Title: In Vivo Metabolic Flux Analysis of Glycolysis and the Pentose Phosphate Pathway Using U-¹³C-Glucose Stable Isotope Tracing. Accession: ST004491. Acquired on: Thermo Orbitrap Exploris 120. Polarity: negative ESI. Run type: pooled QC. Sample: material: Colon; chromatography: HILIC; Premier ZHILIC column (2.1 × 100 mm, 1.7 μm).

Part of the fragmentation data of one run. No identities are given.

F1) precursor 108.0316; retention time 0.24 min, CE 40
56.148, 1964
66.010, 10000
83.849, 1968
108.032, 8213

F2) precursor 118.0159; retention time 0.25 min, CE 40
66.010, 350
90.010, 904
100.926, 10000
118.016, 2546

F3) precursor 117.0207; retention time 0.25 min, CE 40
99.926, 10000
117.020, 697

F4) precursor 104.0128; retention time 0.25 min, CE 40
91.286, 681
104.013, 10000

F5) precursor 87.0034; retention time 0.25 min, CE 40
50.085, 487
59.414, 426
76.820, 386
87.003, 10000

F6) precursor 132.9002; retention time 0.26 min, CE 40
70.075, 408
97.931, 508
115.921, 423
132.900, 10000

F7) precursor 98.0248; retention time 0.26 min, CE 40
67.322, 849
88.252, 691
94.994, 844
98.025, 10000

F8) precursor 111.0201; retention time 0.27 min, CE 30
111.010, 1969
111.020, 10000
111.029, 1536

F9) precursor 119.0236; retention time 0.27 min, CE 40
60.975, 924
66.010, 4626
76.970, 6853
92.013, 1320
93.020, 1091
94.981, 1318
99.926, 679
101.006, 641
101.924, 10000

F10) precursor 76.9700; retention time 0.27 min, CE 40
71.917, 1373
75.264, 1210
76.970, 10000

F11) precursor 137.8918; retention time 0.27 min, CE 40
94.049, 983
100.926, 662
103.049, 574
108.022, 2225
137.892, 10000

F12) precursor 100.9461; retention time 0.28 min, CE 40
83.035, 540
100.946, 10000

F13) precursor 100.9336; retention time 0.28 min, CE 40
73.066, 2547
100.934, 10000

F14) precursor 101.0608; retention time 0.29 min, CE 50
100.926, 2690
100.934, 1626
100.946, 10000
100.961, 1785
101.061, 8447

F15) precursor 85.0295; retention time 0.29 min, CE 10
84.951, 259
84.991, 10000
85.004, 8887
85.030, 2915

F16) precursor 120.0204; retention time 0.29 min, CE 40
61.988, 1331
66.010, 1202
93.021, 10000

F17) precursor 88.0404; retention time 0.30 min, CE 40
88.040, 10000

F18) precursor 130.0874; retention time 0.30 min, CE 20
61.988, 593
108.147, 562
130.087, 10000

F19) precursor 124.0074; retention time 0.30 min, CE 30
79.958, 2644
90.933, 731
124.007, 10000

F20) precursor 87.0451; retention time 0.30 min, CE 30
52.157, 2449
83.322, 2790
87.045, 10000

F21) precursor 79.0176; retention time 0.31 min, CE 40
78.408, 1094
78.919, 5830
78.959, 3616
79.018, 10000

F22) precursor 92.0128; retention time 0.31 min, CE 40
65.015, 10000
66.010, 8658

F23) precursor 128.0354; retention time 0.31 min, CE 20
56.661, 1261
58.034, 1432
60.244, 1477
124.434, 1599
128.036, 10000

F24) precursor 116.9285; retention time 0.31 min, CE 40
66.010, 218
90.010, 972
100.926, 10000
116.928, 193

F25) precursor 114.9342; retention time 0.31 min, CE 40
84.939, 247
86.954, 61
97.931, 2247
99.926, 320
114.934, 10000

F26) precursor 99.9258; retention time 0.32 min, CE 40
52.072, 201
57.919, 188
86.110, 175
99.926, 10000

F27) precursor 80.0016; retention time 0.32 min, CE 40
66.612, 260
71.511, 272
74.474, 240
80.002, 10000

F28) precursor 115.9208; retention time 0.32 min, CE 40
99.926, 10000
115.921, 8105

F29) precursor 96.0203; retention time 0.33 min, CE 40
80.707, 310
96.020, 10000

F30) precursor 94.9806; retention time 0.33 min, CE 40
76.970, 10000
94.981, 7046

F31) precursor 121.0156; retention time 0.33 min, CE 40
65.015, 354
94.024, 1052
121.016, 10000

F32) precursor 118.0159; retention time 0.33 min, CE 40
90.010, 734
100.926, 10000
118.016, 2245

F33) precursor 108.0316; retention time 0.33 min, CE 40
51.526, 1978
66.010, 10000
89.196, 1763
92.434, 1898
100.123, 2272
108.032, 8350

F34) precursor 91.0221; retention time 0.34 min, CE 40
59.967, 449
74.991, 10000
91.022, 5356

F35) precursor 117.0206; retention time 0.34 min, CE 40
99.926, 10000
117.021, 626

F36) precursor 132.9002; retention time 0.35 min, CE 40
97.932, 454
110.010, 231
132.900, 10000

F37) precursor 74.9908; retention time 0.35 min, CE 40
53.394, 1010
53.594, 917
59.967, 5977
74.991, 10000

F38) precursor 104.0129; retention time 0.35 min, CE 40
51.734, 474
90.693, 493
104.013, 10000

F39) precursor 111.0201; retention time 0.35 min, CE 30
110.976, 3293
111.010, 3184
111.020, 10000

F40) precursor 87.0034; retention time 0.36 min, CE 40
50.224, 488
87.003, 10000

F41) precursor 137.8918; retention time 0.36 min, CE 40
58.030, 534
77.966, 1176
93.999, 398
94.049, 485
95.976, 484
108.022, 942
137.892, 10000

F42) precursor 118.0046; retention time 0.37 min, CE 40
66.010, 606
90.010, 2541
100.926, 10000
118.005, 1981

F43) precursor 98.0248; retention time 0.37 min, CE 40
54.657, 900
65.060, 841
98.025, 10000

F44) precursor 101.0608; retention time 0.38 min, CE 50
69.077, 706
74.881, 825
101.061, 10000

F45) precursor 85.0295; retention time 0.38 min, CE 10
57.993, 1319
85.030, 10000

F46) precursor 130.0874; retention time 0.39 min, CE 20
117.572, 910
130.087, 10000

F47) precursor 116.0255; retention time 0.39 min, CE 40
65.014, 1097
67.038, 295
89.014, 837
99.926, 10000
116.025, 2976

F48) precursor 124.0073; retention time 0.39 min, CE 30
79.958, 3416
96.864, 853
124.007, 10000

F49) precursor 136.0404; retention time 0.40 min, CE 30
66.010, 743
93.021, 1704
100.926, 473
101.140, 426
105.960, 486
136.041, 10000

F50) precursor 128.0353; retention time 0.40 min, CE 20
62.798, 945
77.263, 1077
89.478, 950
92.301, 1007
106.821, 930
128.035, 10000

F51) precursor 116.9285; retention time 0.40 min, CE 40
66.010, 662
90.010, 2312
91.030, 306
100.926, 10000

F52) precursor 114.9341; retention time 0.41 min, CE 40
56.059, 123
84.939, 458
86.954, 188
97.931, 2188
99.926, 657
114.934, 10000

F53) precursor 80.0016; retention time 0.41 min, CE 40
79.957, 430
80.002, 10000

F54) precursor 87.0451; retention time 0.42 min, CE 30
76.057, 2374
87.045, 10000

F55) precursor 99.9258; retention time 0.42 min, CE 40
50.346, 432
53.050, 439
99.926, 10000

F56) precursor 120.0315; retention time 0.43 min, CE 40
57.016, 1674
66.010, 2531
92.027, 10000
93.034, 4191
94.024, 4186
120.031, 2260

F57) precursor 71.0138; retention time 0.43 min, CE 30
71.014, 10000

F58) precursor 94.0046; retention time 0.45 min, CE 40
66.010, 3428
94.005, 10000

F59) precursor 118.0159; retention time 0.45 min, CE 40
54.920, 243
64.007, 372
66.010, 528
90.010, 1770
100.926, 10000
101.924, 317
118.016, 6164

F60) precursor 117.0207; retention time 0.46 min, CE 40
99.926, 10000
117.021, 1335

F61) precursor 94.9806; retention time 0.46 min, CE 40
76.970, 10000
94.981, 9668

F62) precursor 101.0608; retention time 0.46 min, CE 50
100.926, 2299
100.934, 1681
100.946, 4941
100.961, 2318
101.061, 10000

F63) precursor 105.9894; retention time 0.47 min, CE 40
57.326, 1997
59.997, 10000
81.553, 1976
103.544, 2019
103.712, 1931

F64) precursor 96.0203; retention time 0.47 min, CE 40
50.291, 330
55.540, 285
58.104, 279
85.501, 321
89.925, 396
96.020, 10000

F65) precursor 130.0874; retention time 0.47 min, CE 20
92.982, 598
105.084, 640
130.087, 10000

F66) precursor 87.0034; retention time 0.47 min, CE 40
87.004, 10000
87.045, 876
87.319, 210

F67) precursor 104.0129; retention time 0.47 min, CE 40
59.478, 585
77.322, 513
89.693, 538
104.013, 10000

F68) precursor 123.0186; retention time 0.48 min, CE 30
62.183, 3027
68.742, 2456
75.715, 2700
79.958, 10000
82.196, 2430
102.960, 2778
106.439, 2439
116.659, 2549

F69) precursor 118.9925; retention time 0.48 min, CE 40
66.010, 752
68.996, 307
76.970, 691
92.013, 208
93.021, 144
94.981, 107
101.007, 144
101.924, 454
118.993, 10000

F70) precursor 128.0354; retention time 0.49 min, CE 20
50.290, 1143
56.489, 1146
74.214, 1199
85.705, 1236
128.035, 10000

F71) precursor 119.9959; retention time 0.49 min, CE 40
66.010, 1247
93.021, 10000

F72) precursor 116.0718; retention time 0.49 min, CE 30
99.926, 10000
116.072, 3364

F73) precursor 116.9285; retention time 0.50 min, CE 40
54.866, 291
62.836, 300
66.010, 559
90.010, 2169
93.373, 251
100.926, 10000

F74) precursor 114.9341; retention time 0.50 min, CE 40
84.939, 460
86.954, 145
87.948, 143
97.931, 2074
99.926, 601
114.934, 10000
